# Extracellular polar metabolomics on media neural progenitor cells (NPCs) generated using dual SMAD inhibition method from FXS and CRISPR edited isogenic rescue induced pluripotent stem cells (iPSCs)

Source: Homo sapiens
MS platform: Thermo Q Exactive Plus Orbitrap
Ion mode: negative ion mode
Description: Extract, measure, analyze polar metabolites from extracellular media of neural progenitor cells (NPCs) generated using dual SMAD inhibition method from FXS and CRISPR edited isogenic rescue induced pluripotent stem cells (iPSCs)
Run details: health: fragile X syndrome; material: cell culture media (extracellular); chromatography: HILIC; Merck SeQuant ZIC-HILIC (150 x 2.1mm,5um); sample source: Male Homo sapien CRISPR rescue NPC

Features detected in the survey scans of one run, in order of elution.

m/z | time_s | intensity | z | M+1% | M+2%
162.959 | 716 | 9.9e4 | - | - | -
153.055 | 716 | 6.5e4 | - | - | -
91.029 | 718 | 6.9e5 | - | - | -
133.051 | 718 | 4.8e5 | - | - | -
94.991 | 718 | 3.7e5 | - | - | -
135.067 | 718 | 1.3e5 | - | - | -
170.046 | 718 | 8.6e4 | - | - | -
153.030 | 718 | 7.7e4 | - | - | -
213.078 | 718 | 7.3e4 | - | - | -
123.030 | 718 | 6.8e4 | - | - | -
180.077 | 718 | 6.6e4 | - | - | -
115.050 | 718 | 6.5e4 | - | - | -
97.003 | 718 | 6.5e4 | - | - | -
115.029 | 718 | 6.2e4 | - | - | -
118.003 | 718 | 5.8e4 | - | - | -
137.071 | 718 | 5.7e4 | - | - | -
149.054 | 718 | 5.6e4 | - | - | -
93.033 | 719 | 5.7e5 | - | - | -
172.965 | 719 | 1.3e5 | - | - | -
169.051 | 719 | 8.6e4 | - | - | -
148.014 | 719 | 6.9e4 | - | - | -
194.939 | 721 | 3.6e5 | - | - | -
172.951 | 721 | 1.2e5 | - | - | -
94.992 | 723 | 3.8e5 | - | - | -
95.012 | 723 | 8.4e4 | - | - | -
184.937 | 723 | 7.1e4 | - | - | -
133.051 | 728 | 4.6e5 | - | - | -
147.030 | 729 | 1.3e5 | - | - | -
146.054 | 729 | 1.3e5 | - | - | -
377.086 | 729 | 7.8e4 | - | - | -
217.073 | 729 | 7.3e4 | - | - | -
153.030 | 729 | 7.1e4 | - | - | -
189.041 | 729 | 6.3e4 | - | - | -
188.093 | 729 | 6.2e4 | - | - | -
150.041 | 729 | 5.7e4 | - | - | -
392.864 | 730 | 9.9e4 | - | - | -
232.937 | 731 | 5.7e4 | - | - | -
209.934 | 732 | 6.2e4 | - | - | -
88.969 | 734 | 1.5e5 | - | - | -
142.040 | 734 | 9.5e4 | - | - | -
